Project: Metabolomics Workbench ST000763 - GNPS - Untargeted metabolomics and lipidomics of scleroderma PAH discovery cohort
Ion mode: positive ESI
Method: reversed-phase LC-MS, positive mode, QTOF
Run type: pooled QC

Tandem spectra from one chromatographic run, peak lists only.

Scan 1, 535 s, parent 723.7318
59.0630: 38, 74.0983: 120, 88.1134: 62, 184.0690: 15, 264.2671: 83, 282.2758: 42, 283.2777: 20, 369.3517: 60, 370.3508: 78, 580.5298: 22, 608.5659: 93, 614.6293: 41, 618.6092: 16, 632.6363: 306, 635.6345: 16, 636.6266: 21, 636.6652: 27, 650.6375: 122, 650.6711: 16, 663.4257: 16, 663.4653: 37, 688.6673: 15, 706.5044: 33, 723.7345: 999

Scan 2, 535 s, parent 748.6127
184.0714: 62, 385.2813: 13, 432.3502: 74, 449.3521: 12, 461.2826: 17, 607.5050: 29, 607.5641: 34, 629.5328: 33, 631.5967: 15, 648.4778: 79, 649.4609: 292, 649.5240: 15, 748.6129: 999

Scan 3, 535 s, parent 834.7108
147.0664: 75, 184.0734: 399, 221.0856: 120, 266.9992: 112, 281.0529: 218, 282.0540: 123, 283.0476: 105, 341.0180: 74, 343.0117: 64, 355.0697: 508, 356.0691: 262, 357.0706: 399, 431.0892: 74, 505.1099: 85, 519.4409: 67, 535.4388: 182, 537.4517: 110, 547.4736: 108, 549.4856: 98, 561.4491: 58, 563.4647: 97, 579.1140: 78, 589.4780: 118, 623.4999: 109, 651.5372: 66, 775.5253: 80, 817.6759: 130, 834.7053: 999

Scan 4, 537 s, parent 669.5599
135.1127: 27, 147.1155: 47, 161.1320: 33, 179.1807: 27, 233.2321: 56, 259.2415: 42, 301.2304: 28, 367.3364: 28, 369.3512: 658, 669.5569: 999

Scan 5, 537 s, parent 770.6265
161.1343: 12, 184.0729: 81, 473.3622: 28, 499.3742: 61, 525.3917: 56, 547.4704: 271, 688.6507: 19, 705.4577: 19, 708.6203: 23, 710.3979: 25, 712.3758: 30, 753.5271: 21, 770.6191: 999

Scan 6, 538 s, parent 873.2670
59.0642: 60, 184.0700: 41, 785.5844: 25, 786.5988: 19, 786.6390: 11, 873.2675: 999

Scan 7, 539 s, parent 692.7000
59.0646: 101, 88.1123: 12, 100.1190: 25, 233.1929: 15, 264.1759: 26, 266.3021: 41, 278.2806: 11, 327.3443: 23, 337.2871: 6, 339.2885: 29, 339.3067: 23, 347.1711: 30, 347.1836: 15, 348.1823: 80, 369.3589: 18, 393.3454: 19, 403.2391: 62, 404.2354: 118, 460.3004: 79, 577.5234: 53, 593.6096: 15, 657.5479: 33, 657.5962: 126, 674.6795: 70, 675.4622: 25, 675.5778: 41, 692.7025: 999

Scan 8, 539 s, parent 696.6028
293.2140: 44, 311.2251: 115, 369.3526: 748, 397.3265: 55, 411.3351: 35, 437.3559: 41, 439.3851: 33, 563.4984: 71, 579.5310: 74, 580.5421: 56, 581.5421: 530, 678.6777: 46, 696.6129: 999

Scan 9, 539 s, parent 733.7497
184.0735: 86, 266.2847: 142, 284.2950: 52, 368.3869: 45, 616.6409: 269, 634.6484: 999, 675.6471: 102, 716.5928: 122, 733.7430: 285

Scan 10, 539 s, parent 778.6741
100.1125: 47, 209.0123: 21, 221.0493: 72, 461.2949: 26, 473.3299: 120, 491.3405: 18, 549.4934: 24, 679.6873: 16, 713.5765: 19, 725.6071: 52, 743.6202: 366, 760.6489: 15, 761.6235: 41, 778.6650: 999

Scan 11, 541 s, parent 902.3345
59.0654: 158, 88.1135: 658, 184.0685: 195, 275.2025: 45, 293.2089: 117, 575.5054: 164, 601.4949: 101, 603.5267: 134, 690.5596: 108, 697.6395: 108, 814.6463: 156, 815.7021: 195, 843.6120: 40, 872.0726: 121, 902.3320: 999

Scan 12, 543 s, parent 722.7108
59.0630: 112, 263.2369: 7, 264.2677: 8, 369.3524: 11, 423.3474: 25, 425.3638: 94, 435.3488: 9, 437.3661: 9, 449.3632: 94, 451.3772: 13, 463.3796: 17, 465.3924: 9, 477.3992: 10, 521.4611: 13, 522.5200: 10, 561.4877: 15, 575.5062: 112, 579.5373: 8, 581.5387: 8, 589.5179: 12, 603.5333: 7, 605.6443: 21, 607.5680: 25, 622.6541: 13, 623.6542: 74, 646.6525: 31, 704.6915: 19, 722.7133: 999

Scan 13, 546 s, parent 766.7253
74.0986: 119, 83.0876: 54, 88.1137: 57, 100.1130: 999, 102.1302: 61, 184.0743: 165, 370.3561: 41, 581.5424: 94, 649.6635: 184, 666.6750: 62, 667.6828: 375, 679.5646: 764, 707.5017: 50, 731.6163: 43, 748.6951: 62

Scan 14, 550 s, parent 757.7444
83.0866: 33, 100.1130: 497, 337.2407: 25, 338.2451: 21, 697.5900: 70, 757.7435: 999

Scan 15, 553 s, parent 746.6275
88.0763: 999, 88.1139: 537, 89.0771: 128, 89.1145: 87, 102.1317: 42, 161.1299: 97, 184.0722: 415, 310.3052: 104, 343.2550: 55, 369.3448: 43, 473.3572: 204, 473.3742: 96, 501.3934: 212, 523.4758: 919, 605.5522: 303, 680.5854: 96, 680.6251: 804, 686.6302: 433, 686.6559: 71, 688.5809: 97, 702.5639: 59, 702.6007: 157

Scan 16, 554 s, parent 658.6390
360.3540: 113, 369.3499: 47, 640.6265: 999, 658.6472: 595

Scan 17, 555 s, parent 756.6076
100.1143: 34, 184.0759: 108, 337.2435: 180, 687.5656: 26, 696.5845: 330, 697.4717: 18, 739.6058: 14, 756.6054: 999

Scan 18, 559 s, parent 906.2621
147.0654: 8, 207.0309: 12, 221.0839: 42, 266.9979: 11, 281.0506: 47, 295.1046: 12, 341.0179: 65, 355.0697: 141, 400.9842: 11, 415.0367: 11, 429.0886: 191, 489.0541: 8, 503.1079: 21, 577.1192: 8, 889.2280: 10, 906.2593: 999

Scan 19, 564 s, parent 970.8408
100.1129: 34, 184.0725: 16, 577.5223: 6, 615.4943: 16, 621.2939: 17, 761.5113: 6, 845.5500: 42, 871.7330: 10, 875.5896: 13, 905.6402: 19, 935.6821: 18, 967.7267: 7, 970.8411: 999

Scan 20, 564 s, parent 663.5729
243.2148: 40, 277.2164: 170, 295.2276: 247, 369.3511: 999, 439.2079: 51, 551.3396: 48, 607.3915: 41, 663.5672: 654

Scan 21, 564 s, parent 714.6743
412.3524: 41, 439.3781: 227, 440.3811: 683, 441.3843: 683, 467.4115: 143, 468.4115: 464, 469.4154: 576, 495.4405: 179, 496.4431: 741, 497.4445: 999, 523.4718: 62, 524.4733: 217, 525.4750: 395, 551.5033: 50, 552.5026: 52, 553.5116: 99

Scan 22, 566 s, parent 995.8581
184.0712: 113, 713.6030: 19, 739.6171: 6, 912.4885: 9, 935.6885: 19, 942.5474: 7, 995.8480: 999

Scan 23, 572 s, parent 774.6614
161.1316: 30, 501.3938: 351, 551.5006: 619, 774.6595: 999

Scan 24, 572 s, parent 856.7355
74.0999: 16, 100.1120: 34, 184.0715: 26, 509.4451: 14, 521.2573: 13, 551.5013: 13, 559.4590: 7, 575.5089: 23, 761.5068: 157, 769.4568: 13, 771.6484: 12, 773.5460: 127, 791.5479: 124, 791.5795: 34, 796.6480: 9, 797.5012: 13, 798.7501: 9, 820.6469: 9, 821.5879: 21, 821.6122: 20, 821.6411: 7, 839.6674: 18, 839.6924: 33, 856.7284: 999

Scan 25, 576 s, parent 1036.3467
74.0947: 91, 74.1062: 37, 184.0687: 175, 1036.3337: 104, 1036.3619: 999

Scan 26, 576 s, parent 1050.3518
88.0769: 67, 88.1130: 174, 100.1072: 8, 610.6022: 41, 821.6691: 24, 1050.3430: 999

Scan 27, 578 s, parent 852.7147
184.0683: 127, 184.0777: 99, 264.2669: 252, 299.2484: 162, 505.4248: 70, 507.4447: 94, 527.3877: 144, 531.4288: 192, 533.4663: 72, 537.4913: 157, 549.3593: 122, 561.4885: 74, 579.4660: 75, 579.5221: 126, 595.4885: 204, 623.5115: 130, 629.5475: 593, 765.5871: 58, 765.6183: 115, 793.6092: 59, 794.5956: 118, 796.6120: 88, 801.6215: 454, 817.6377: 179, 817.6633: 507, 834.7119: 60, 834.7752: 999, 835.6671: 263

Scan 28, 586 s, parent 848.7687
83.0870: 16, 100.1128: 241, 845.9715: 10, 848.7621: 999

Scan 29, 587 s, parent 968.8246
203.1802: 64, 269.2242: 61, 287.2359: 50, 311.2421: 64, 337.2743: 159, 621.4871: 196, 623.5016: 999, 647.5054: 851, 649.5309: 186, 671.4950: 123, 671.5228: 43, 697.5145: 56, 933.7202: 45, 951.7393: 235

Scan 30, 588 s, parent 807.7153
59.0621: 43, 184.0714: 141, 185.0755: 17, 221.0527: 8, 508.4126: 12, 508.4380: 25, 521.4476: 33, 523.3710: 17, 534.4684: 17, 549.4855: 9, 551.4161: 9, 577.5197: 9, 579.5192: 9, 624.4958: 27, 720.5420: 15, 747.5436: 20, 748.4963: 15, 748.5242: 10, 797.6526: 77, 797.6774: 41, 804.9861: 21, 805.1282: 15, 807.7130: 999

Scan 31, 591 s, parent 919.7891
311.2463: 138, 312.2525: 54, 573.4848: 643, 574.4902: 999, 597.4854: 218, 598.4901: 403, 599.5004: 69, 600.5064: 134, 602.5244: 56, 603.5331: 46, 604.5364: 83, 620.5298: 106, 621.4850: 77, 622.4875: 163, 623.5031: 100, 624.5050: 198, 645.4835: 45, 646.4905: 162, 647.4994: 89, 648.5031: 236, 902.7302: 485

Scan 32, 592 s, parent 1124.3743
88.0790: 22, 88.1132: 258, 1124.3760: 999

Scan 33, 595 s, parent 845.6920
261.2211: 52, 545.4567: 181, 546.4595: 299, 547.4727: 634, 548.4750: 999, 549.4874: 296, 550.4910: 520, 571.4718: 174, 572.4747: 354, 573.4875: 265, 574.4907: 518, 575.5021: 69, 576.5063: 139, 599.5042: 356, 600.5069: 856, 601.5183: 57, 602.5214: 124, 810.7051: 108, 828.7155: 620

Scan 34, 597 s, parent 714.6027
161.1301: 40, 367.3350: 316, 369.3537: 999, 385.3461: 227, 714.6040: 542

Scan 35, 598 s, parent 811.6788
184.0728: 113, 185.0748: 9, 509.4521: 8, 531.4340: 9, 547.4608: 5, 811.6721: 999

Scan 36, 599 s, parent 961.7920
59.0633: 38, 875.7079: 18, 876.7080: 412, 901.7246: 228, 903.7325: 133, 961.7932: 999

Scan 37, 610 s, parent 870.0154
265.2792: 463, 266.2721: 116, 523.4686: 813, 548.4553: 999, 575.5032: 682, 855.7312: 416, 855.7519: 624

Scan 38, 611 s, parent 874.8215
263.2364: 54, 573.4882: 109, 574.4916: 348, 575.4990: 674, 576.5057: 938, 577.5093: 999, 578.5218: 287, 579.5256: 291, 599.5032: 260, 600.5068: 811, 601.5099: 917, 602.5225: 168, 603.5255: 211, 839.7397: 118, 857.7493: 861

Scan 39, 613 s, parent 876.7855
184.0754: 12, 262.2246: 15, 314.2786: 8, 316.2817: 7, 340.2877: 7, 551.4919: 9, 573.4886: 20, 574.4950: 27, 575.4968: 64, 576.4996: 69, 577.5118: 106, 578.5173: 93, 579.5248: 86, 580.5298: 82, 581.5287: 31, 599.5031: 22, 600.5225: 25, 601.5118: 56, 602.5119: 78, 603.5220: 90, 604.5397: 13, 605.5345: 15, 841.7197: 7, 841.7537: 11, 858.7522: 10, 859.7028: 9, 859.7584: 100, 876.7828: 999

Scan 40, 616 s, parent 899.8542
261.2206: 62, 287.2371: 53, 313.2736: 69, 337.2740: 47, 339.2893: 109, 340.2932: 66, 549.4875: 54, 550.4902: 80, 551.5011: 43, 552.5046: 67, 575.5031: 245, 576.5060: 421, 577.5178: 393, 578.5218: 669, 597.4871: 97, 598.4895: 210, 599.5027: 504, 600.5062: 985, 601.5181: 435, 602.5213: 842, 603.5341: 387, 604.5368: 749, 625.5181: 252, 626.5218: 577, 628.5372: 100, 864.7503: 154, 882.7617: 999, 896.9049: 48

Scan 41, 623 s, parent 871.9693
250.2511: 220, 262.2589: 113, 287.2393: 59, 550.4974: 122, 571.4606: 249, 572.4834: 249, 572.5676: 647, 572.5965: 166, 573.4757: 665, 574.5040: 999, 587.6029: 253, 598.5987: 85, 601.5208: 128, 784.5958: 487, 855.7458: 305

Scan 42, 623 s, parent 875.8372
263.2381: 54, 574.4926: 56, 575.5040: 630, 576.5070: 884, 577.5190: 615, 578.5219: 881, 601.5197: 646, 602.5229: 999, 603.5367: 74, 604.5380: 170, 840.7539: 59, 858.7648: 324

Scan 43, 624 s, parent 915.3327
609.8677: 43, 610.8737: 462, 611.8801: 480, 612.8862: 304, 613.8923: 108, 915.3337: 999

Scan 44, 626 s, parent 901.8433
339.2897: 55, 552.5081: 43, 575.5038: 41, 576.5059: 72, 577.5198: 182, 578.5228: 310, 599.5044: 286, 600.5076: 529, 601.5190: 656, 602.5214: 999, 603.5348: 612, 604.5373: 901, 605.5518: 100, 606.5540: 202, 627.5355: 174, 628.5394: 372, 866.7697: 122, 884.7784: 690

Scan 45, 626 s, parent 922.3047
88.1135: 12, 577.5273: 34, 578.5300: 11, 614.9153: 8, 615.9012: 23, 616.8965: 47, 617.8939: 16, 633.8583: 22, 906.7567: 171, 922.3070: 999

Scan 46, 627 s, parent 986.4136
88.1137: 288, 100.1120: 121, 101.1199: 17, 102.1269: 155, 103.1310: 70, 116.1452: 74, 284.0580: 55, 604.6200: 142, 982.7170: 103, 986.4138: 999

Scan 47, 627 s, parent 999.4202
88.0789: 13, 88.1145: 27, 88.1226: 6, 89.1139: 11, 100.1148: 32, 102.1251: 33, 116.1449: 26, 208.0315: 6, 355.0651: 30, 356.0717: 8, 372.0993: 16, 429.0817: 40, 446.1139: 17, 882.8777: 42, 964.2230: 10, 999.4243: 999

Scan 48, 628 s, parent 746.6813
74.0999: 30, 83.0856: 14, 100.1130: 320, 184.0743: 106, 317.1852: 45, 318.1823: 19, 318.1927: 15, 369.3472: 85, 605.5453: 21, 746.6844: 999

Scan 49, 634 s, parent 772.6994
55.0604: 34, 83.0856: 32, 100.1131: 258, 184.0738: 128, 343.1883: 19, 772.6952: 999

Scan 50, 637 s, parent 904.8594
575.5018: 53, 601.5185: 138, 602.5233: 469, 603.5291: 740, 604.5380: 839, 605.5425: 999, 606.5537: 399, 607.5578: 471, 631.5594: 85, 887.7975: 191

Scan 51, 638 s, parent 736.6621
70.0680: 14, 88.0761: 274, 88.1141: 155, 116.1415: 62, 334.1735: 31, 431.2831: 33, 701.5484: 11, 701.5628: 87, 736.6568: 999
